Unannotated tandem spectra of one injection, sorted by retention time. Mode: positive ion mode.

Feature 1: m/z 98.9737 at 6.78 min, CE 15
peak_mz	I(rel) (%)
51.616	17
52.687	22
66.603	17
72.711	19
78.978	23
87.018	14
89.479	55
94.617	19
95.631	100

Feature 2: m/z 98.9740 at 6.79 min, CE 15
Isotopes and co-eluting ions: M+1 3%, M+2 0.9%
peak_mz	I(rel) (%)
96.124	100

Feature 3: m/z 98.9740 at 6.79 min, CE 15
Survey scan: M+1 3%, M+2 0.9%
peak_mz	I(rel) (%)
72.303	100

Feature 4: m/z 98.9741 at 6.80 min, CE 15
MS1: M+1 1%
peak_mz	I(rel) (%)
54.399	24
54.464	35
64.575	49
74.574	100
74.889	54
75.998	21
76.391	44
80.712	34
82.027	85
82.193	72
90.189	22

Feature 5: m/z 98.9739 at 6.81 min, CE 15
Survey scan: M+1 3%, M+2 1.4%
peak_mz	I(rel) (%)
55.459	31
56.696	48
62.492	48
64.793	100
66.771	81
73.090	52
75.140	58
77.951	58
87.427	42

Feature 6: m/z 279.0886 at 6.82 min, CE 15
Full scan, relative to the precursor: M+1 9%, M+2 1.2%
peak_mz	I(rel) (%)
95.001	9
133.020	21
134.025	4
154.076	7
159.059	6
173.045	8
175.054	6
179.010	7
183.038	20
184.033	7
200.842	7
201.042	100
202.043	5
202.050	6
219.055	8
250.876	11
251.041	10
279.089	88

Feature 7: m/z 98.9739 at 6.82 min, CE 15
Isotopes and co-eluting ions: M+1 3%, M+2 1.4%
peak_mz	I(rel) (%)
99.218	100

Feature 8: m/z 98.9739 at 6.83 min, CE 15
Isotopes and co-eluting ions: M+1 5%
peak_mz	I(rel) (%)
51.867	100
55.666	32
57.658	52
63.548	50
69.086	46
71.005	92
73.239	44
92.656	62
96.519	80

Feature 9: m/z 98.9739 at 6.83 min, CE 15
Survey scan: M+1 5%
peak_mz	I(rel) (%)
64.044	65
83.929	100

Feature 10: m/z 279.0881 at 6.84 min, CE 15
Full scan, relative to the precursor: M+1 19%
peak_mz	I(rel) (%)
57.977	12
79.923	11
146.112	11
147.106	4
166.107	8
171.035	21
173.050	10
174.052	5
175.056	6
199.036	6
201.043	100
202.047	14
204.050	7
221.078	5
244.016	7
255.077	4
266.915	12
279.087	48

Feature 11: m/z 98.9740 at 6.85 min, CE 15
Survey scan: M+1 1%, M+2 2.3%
peak_mz	I(rel) (%)
51.685	52
52.285	48
55.826	93
71.251	51
73.034	28
75.539	30
83.584	100
83.679	56
87.286	87
90.599	50
91.263	36

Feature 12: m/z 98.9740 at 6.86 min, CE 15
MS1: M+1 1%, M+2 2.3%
peak_mz	I(rel) (%)
66.236	29
94.307	100

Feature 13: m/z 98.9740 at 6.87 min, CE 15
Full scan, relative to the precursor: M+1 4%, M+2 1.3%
peak_mz	I(rel) (%)
60.952	79
61.923	100
80.092	82
87.024	54

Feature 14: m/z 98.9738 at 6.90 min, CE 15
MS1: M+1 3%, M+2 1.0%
peak_mz	I(rel) (%)
67.312	100
69.654	37
70.061	24
74.634	34
84.351	10

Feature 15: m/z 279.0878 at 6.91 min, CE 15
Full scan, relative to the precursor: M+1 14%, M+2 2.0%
peak_mz	I(rel) (%)
95.058	8
152.913	7
165.049	18
173.048	33
183.029	7
183.038	29
196.929	7
197.783	33
201.006	16
201.044	100
201.188	6
202.041	8
202.047	9
205.097	5
222.018	15
239.803	21
258.991	6
279.088	93

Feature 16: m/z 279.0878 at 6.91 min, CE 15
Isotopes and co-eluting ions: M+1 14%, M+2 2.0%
peak_mz	I(rel) (%)
95.001	4
133.018	3
145.017	2
147.032	6
153.066	9
154.073	8
164.116	8
173.046	2
173.050	8
201.043	100
203.047	4
221.016	3
279.085	73

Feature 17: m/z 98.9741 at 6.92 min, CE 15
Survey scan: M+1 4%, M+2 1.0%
peak_mz	I(rel) (%)
65.913	70
75.002	100
79.893	21
88.085	31

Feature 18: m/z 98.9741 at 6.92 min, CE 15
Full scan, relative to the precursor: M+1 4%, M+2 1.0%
peak_mz	I(rel) (%)
86.762	100

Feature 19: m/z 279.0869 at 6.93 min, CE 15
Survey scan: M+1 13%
peak_mz	I(rel) (%)
128.058	6
128.063	18
142.133	9
153.064	7
155.030	5
156.083	5
171.033	11
172.069	8
173.049	16
181.939	5
189.143	7
198.977	7
200.893	6
201.044	100
208.798	5
220.234	9
243.107	13
279.088	69

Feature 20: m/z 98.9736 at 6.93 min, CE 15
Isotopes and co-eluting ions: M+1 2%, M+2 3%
peak_mz	I(rel) (%)
60.961	38
78.392	100
80.510	38
81.513	79
86.537	54

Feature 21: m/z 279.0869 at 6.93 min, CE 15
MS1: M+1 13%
peak_mz	I(rel) (%)
77.036	2
78.042	4
108.079	3
128.063	17
137.837	4
152.054	7
164.917	5
173.050	18
183.035	11
196.114	6
200.973	5
201.042	100
202.049	10
225.956	4
268.293	14
279.088	62

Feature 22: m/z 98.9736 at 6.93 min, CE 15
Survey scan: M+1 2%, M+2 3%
peak_mz	I(rel) (%)
54.746	100
66.145	33

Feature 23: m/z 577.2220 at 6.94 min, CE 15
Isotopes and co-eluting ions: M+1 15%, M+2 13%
peak_mz	I(rel) (%)
60.893	3
193.079	5
245.126	5
267.128	5
267.146	5
269.216	4
302.118	3
333.085	4
348.732	3
352.877	6
423.652	8
424.792	4
447.163	9
448.154	5
475.144	4
546.606	3
559.213	5
577.220	100

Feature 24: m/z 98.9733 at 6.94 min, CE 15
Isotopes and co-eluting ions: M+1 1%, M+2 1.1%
peak_mz	I(rel) (%)
80.977	38
82.554	100
97.121	58

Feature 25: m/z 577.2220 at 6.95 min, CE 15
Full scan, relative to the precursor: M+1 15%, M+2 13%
peak_mz	I(rel) (%)
139.079	4
267.130	3
295.221	4
300.069	3
312.728	3
316.075	7
318.775	6
321.881	3
333.085	4
345.097	3
375.085	3
447.161	6
449.156	4
467.088	4
470.159	5
475.147	3
515.525	6
577.220	100

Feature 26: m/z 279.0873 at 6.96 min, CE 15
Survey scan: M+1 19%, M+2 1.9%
peak_mz	I(rel) (%)
58.051	11
61.953	13
64.072	26
95.003	24
107.004	9
128.064	8
138.118	9
170.023	7
173.042	9
173.049	11
177.877	7
191.116	33
196.910	27
201.041	100
202.049	21
204.932	7
240.919	27
279.083	75

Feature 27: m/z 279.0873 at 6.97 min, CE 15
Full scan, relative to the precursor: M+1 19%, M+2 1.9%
peak_mz	I(rel) (%)
95.006	6
106.063	3
122.999	4
123.038	4
128.059	2
138.954	3
147.030	4
153.067	5
171.033	9
172.035	3
173.050	6
183.033	6
201.041	100
202.038	5
202.046	5
203.051	6
241.103	3
279.088	57

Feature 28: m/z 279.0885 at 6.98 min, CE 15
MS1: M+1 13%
peak_mz	I(rel) (%)
77.037	3
127.051	5
129.067	3
133.018	16
141.067	4
153.067	18
170.022	4
171.033	16
173.046	17
183.035	4
201.043	97
202.046	16
203.117	12
219.250	9
221.055	7
246.778	5
262.243	3
279.088	100

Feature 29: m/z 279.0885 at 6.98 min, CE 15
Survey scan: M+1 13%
peak_mz	I(rel) (%)
133.020	4
141.956	8
152.912	6
156.049	4
170.031	11
171.034	19
183.029	4
183.036	7
191.163	9
201.042	100
202.048	11
213.267	4
225.140	6
237.813	7
240.982	3
245.065	26
265.186	4
279.088	85

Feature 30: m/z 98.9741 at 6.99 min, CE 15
peak_mz	I(rel) (%)
54.192	46
57.346	30
64.902	49
85.919	100
91.303	60
94.847	46
95.901	44

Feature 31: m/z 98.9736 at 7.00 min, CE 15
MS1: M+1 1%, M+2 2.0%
peak_mz	I(rel) (%)
51.044	86
62.996	100
65.997	59
88.936	76

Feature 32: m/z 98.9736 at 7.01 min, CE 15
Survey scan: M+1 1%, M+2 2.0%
peak_mz	I(rel) (%)
70.242	100

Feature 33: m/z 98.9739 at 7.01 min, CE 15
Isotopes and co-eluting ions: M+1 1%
peak_mz	I(rel) (%)
54.700	100
55.680	20
58.663	29
63.964	14
70.903	27
74.388	54
75.234	22
76.390	14
86.337	28
91.571	24
93.359	40
93.497	18
95.596	58
97.427	18

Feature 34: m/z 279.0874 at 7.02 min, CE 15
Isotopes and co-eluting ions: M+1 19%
peak_mz	I(rel) (%)
66.014	6
69.040	7
95.001	6
95.094	6
97.873	14
108.006	12
169.018	7
173.046	10
173.050	18
186.076	6
201.043	100
202.041	10
202.047	9
209.992	13
218.970	7
234.147	7
240.809	7
279.087	37

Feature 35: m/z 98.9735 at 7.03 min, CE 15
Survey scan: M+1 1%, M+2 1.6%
peak_mz	I(rel) (%)
62.682	100

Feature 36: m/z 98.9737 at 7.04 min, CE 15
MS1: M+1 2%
peak_mz	I(rel) (%)
55.593	54
80.853	100
93.575	54

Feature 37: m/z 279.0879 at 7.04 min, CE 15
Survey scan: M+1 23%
peak_mz	I(rel) (%)
68.970	5
89.955	17
134.899	7
153.069	9
171.031	7
171.044	9
173.044	14
173.051	8
174.053	9
180.061	6
196.071	6
200.967	7
201.044	56
202.046	17
203.054	6
219.943	6
244.162	7
279.089	100

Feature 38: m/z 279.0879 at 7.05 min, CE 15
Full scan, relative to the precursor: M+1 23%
peak_mz	I(rel) (%)
78.983	3
98.975	2
124.015	3
130.823	4
133.018	4
134.102	2
138.113	8
152.057	3
154.074	3
164.051	4
171.033	9
173.048	8
201.043	100
202.045	8
202.050	8
252.081	3
263.172	4
279.087	30

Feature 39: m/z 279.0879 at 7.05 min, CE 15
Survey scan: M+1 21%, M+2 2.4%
peak_mz	I(rel) (%)
95.001	7
132.080	14
171.036	13
173.048	9
174.052	7
199.029	8
200.909	8
201.043	100
202.046	12
220.052	7
223.253	16
230.259	9
233.125	17
266.029	9
271.053	8
273.286	11
273.795	13
279.088	89

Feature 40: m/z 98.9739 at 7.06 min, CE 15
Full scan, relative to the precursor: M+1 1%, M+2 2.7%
peak_mz	I(rel) (%)
56.742	100

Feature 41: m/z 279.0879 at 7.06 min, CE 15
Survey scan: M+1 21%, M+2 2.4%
peak_mz	I(rel) (%)
77.039	10
98.975	6
100.956	8
115.053	8
141.066	5
170.027	35
171.034	25
172.038	14
173.047	5
181.016	7
183.032	6
201.042	100
201.902	7
202.044	15
207.851	15
212.849	13
251.115	7
279.086	6

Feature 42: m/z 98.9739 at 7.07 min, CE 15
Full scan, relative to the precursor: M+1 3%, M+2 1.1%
peak_mz	I(rel) (%)
51.069	42
66.016	100
80.091	78
83.055	51

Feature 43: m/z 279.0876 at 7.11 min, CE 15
peak_mz	I(rel) (%)
77.037	5
95.003	8
129.068	10
140.067	6
152.061	6
153.068	14
154.069	3
164.077	7
171.036	7
172.035	5
173.045	4
185.047	4
201.042	100
202.050	12
203.205	5
248.251	4
260.127	3
279.087	96

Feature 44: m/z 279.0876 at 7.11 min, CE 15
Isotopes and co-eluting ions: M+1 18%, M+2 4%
peak_mz	I(rel) (%)
113.122	4
117.109	5
120.841	5
129.067	5
134.081	4
153.065	4
163.881	6
171.034	9
173.049	4
185.129	5
192.078	5
201.042	100
202.044	13
211.161	7
219.057	4
220.112	6
246.925	11
279.087	34

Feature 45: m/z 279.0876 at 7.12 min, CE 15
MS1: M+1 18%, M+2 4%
peak_mz	I(rel) (%)
104.881	3
128.058	7
133.020	9
133.073	5
136.996	8
149.019	3
171.031	25
173.049	45
183.032	12
200.096	5
201.003	4
201.045	100
201.200	4
202.047	5
204.168	5
212.141	9
221.161	3
279.087	50

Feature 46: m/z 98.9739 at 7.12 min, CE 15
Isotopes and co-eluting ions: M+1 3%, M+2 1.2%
peak_mz	I(rel) (%)
69.013	55
71.023	77
84.914	100

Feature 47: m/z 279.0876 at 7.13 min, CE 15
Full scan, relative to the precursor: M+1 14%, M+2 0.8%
peak_mz	I(rel) (%)
77.038	5
118.059	10
141.097	5
151.067	5
171.031	6
173.047	11
174.057	9
177.222	5
183.033	17
183.038	4
184.986	17
200.971	6
201.042	100
202.041	6
203.060	9
217.085	4
244.147	5
279.091	56

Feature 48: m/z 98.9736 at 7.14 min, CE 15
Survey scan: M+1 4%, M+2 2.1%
peak_mz	I(rel) (%)
61.812	45
67.457	38
79.255	73
94.611	100

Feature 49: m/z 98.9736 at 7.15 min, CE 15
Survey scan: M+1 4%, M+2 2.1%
peak_mz	I(rel) (%)
69.617	100

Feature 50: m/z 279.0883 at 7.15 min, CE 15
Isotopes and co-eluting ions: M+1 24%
peak_mz	I(rel) (%)
98.974	5
114.108	3
128.061	3
129.069	6
147.032	10
154.074	8
171.033	4
172.035	3
173.037	6
173.047	11
183.033	6
196.951	4
198.974	12
200.974	5
201.043	100
202.045	19
238.093	5
279.087	56

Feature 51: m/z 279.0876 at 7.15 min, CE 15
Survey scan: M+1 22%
peak_mz	I(rel) (%)
95.003	17
108.936	18
128.063	12
133.022	6
143.174	6
155.078	9
161.160	5
163.081	9
171.030	8
171.037	19
173.049	7
174.090	12
183.034	18
195.085	7
201.044	92
224.754	8
232.845	7
279.088	100

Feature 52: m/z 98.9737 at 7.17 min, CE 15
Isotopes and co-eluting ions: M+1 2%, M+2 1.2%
peak_mz	I(rel) (%)
59.276	37
62.236	40
66.065	43
71.600	39
77.281	100
78.834	29
79.975	33

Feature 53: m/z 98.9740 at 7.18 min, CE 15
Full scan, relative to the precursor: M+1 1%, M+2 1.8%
peak_mz	I(rel) (%)
56.979	63
67.870	45
74.362	44
88.132	100
95.026	76

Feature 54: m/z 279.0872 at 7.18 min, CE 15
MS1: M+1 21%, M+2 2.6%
peak_mz	I(rel) (%)
93.068	4
95.003	9
127.968	2
128.112	5
129.068	5
171.031	10
172.037	5
173.043	4
173.050	9
183.027	5
183.037	9
195.182	6
201.042	100
202.042	7
206.157	3
210.120	6
276.089	9
279.087	56

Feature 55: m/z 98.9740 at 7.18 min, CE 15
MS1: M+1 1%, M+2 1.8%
peak_mz	I(rel) (%)
54.132	100

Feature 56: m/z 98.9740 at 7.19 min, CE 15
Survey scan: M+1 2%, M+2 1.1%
peak_mz	I(rel) (%)
53.884	97
58.127	68
71.251	94
82.916	57
84.068	64
91.053	100

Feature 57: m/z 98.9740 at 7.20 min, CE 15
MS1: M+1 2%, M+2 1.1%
peak_mz	I(rel) (%)
69.735	100

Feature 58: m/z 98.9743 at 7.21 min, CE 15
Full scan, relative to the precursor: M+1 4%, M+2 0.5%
peak_mz	I(rel) (%)
57.214	41
61.511	38
68.718	47
69.349	73
79.695	100
84.244	50
88.753	23
88.769	77
94.770	31

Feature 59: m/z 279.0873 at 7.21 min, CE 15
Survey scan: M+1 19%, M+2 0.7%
peak_mz	I(rel) (%)
95.003	3
122.998	5
129.067	3
154.074	6
160.109	12
171.030	8
173.048	6
183.032	8
199.958	15
201.040	41
201.044	100
202.042	8
202.048	10
216.227	3
219.072	3
221.987	5
265.092	5
279.087	52

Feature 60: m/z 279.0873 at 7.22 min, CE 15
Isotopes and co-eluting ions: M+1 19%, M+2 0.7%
peak_mz	I(rel) (%)
103.053	3
122.999	4
141.067	3
154.073	9
156.963	13
165.041	7
170.025	6
171.031	12
173.046	5
173.050	7
183.033	4
201.043	100
201.198	2
202.069	4
202.795	3
241.955	3
253.103	5
279.088	65

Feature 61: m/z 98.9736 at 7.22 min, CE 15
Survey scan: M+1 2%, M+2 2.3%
peak_mz	I(rel) (%)
55.935	29
61.517	100
70.463	74
70.510	80
83.438	68
92.394	94

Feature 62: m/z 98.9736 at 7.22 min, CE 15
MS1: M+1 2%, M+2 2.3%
peak_mz	I(rel) (%)
59.886	100
90.730	87

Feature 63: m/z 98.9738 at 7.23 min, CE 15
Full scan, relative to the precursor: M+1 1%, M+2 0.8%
peak_mz	I(rel) (%)
50.721	32
53.611	17
57.435	32
69.587	70
72.367	22
72.783	23
74.549	30
76.344	17
79.828	23
86.777	64
89.521	43
91.357	100
94.824	40
96.777	16

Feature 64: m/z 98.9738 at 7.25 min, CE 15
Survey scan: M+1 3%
peak_mz	I(rel) (%)
56.421	47
70.585	56
76.793	51
89.489	32
93.545	100

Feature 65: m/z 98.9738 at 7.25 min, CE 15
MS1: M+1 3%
peak_mz	I(rel) (%)
98.328	100

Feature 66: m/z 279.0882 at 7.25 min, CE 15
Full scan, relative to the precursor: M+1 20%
peak_mz	I(rel) (%)
79.894	7
101.882	13
111.054	5
136.166	6
154.071	16
171.031	22
173.047	6
174.802	11
175.922	6
180.920	7
187.787	12
201.042	100
210.017	12
210.783	7
223.251	6
247.242	13
264.115	18
279.087	60

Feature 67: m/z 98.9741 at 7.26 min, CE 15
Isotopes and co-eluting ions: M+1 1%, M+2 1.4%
peak_mz	I(rel) (%)
90.827	100

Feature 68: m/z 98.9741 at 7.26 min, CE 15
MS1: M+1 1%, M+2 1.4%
peak_mz	I(rel) (%)
68.142	100
75.035	40
75.688	52

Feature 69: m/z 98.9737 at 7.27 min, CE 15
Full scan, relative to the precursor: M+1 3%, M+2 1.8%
peak_mz	I(rel) (%)
67.828	55
73.286	100
77.608	60
85.695	54
89.902	45

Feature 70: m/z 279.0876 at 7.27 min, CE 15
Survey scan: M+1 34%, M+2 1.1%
peak_mz	I(rel) (%)
77.038	6
128.056	5
128.060	5
129.067	5
140.886	7
171.031	14
173.047	16
174.896	6
184.039	7
186.016	6
201.041	100
202.104	12
207.836	8
220.107	5
230.954	6
242.838	7
252.964	41
279.090	80

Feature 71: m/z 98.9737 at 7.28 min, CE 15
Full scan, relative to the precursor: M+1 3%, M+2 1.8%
peak_mz	I(rel) (%)
57.705	100

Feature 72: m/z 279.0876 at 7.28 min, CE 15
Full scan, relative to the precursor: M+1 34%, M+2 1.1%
peak_mz	I(rel) (%)
77.039	4
134.012	8
146.066	6
154.078	23
171.029	6
173.047	8
183.034	11
185.075	3
201.042	90
202.044	11
202.050	22
203.049	4
222.138	4
227.915	4
235.905	3
267.084	8
277.064	8
279.088	100

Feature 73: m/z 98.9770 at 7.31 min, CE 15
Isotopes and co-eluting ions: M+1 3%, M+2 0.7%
peak_mz	I(rel) (%)
50.145	27
53.457	100
57.751	48
57.864	15
59.178	22
66.976	50
80.478	80

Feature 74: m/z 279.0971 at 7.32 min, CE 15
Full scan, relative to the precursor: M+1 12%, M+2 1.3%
peak_mz	I(rel) (%)
105.072	5
119.835	3
128.062	2
170.029	7
172.042	7
183.038	5
192.838	4
201.049	100
202.045	3
202.052	17
211.072	3
225.272	5
253.255	3
258.926	5
271.058	3
274.796	3
279.093	10
279.098	11

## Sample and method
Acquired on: Waters SYNAPT G2-S
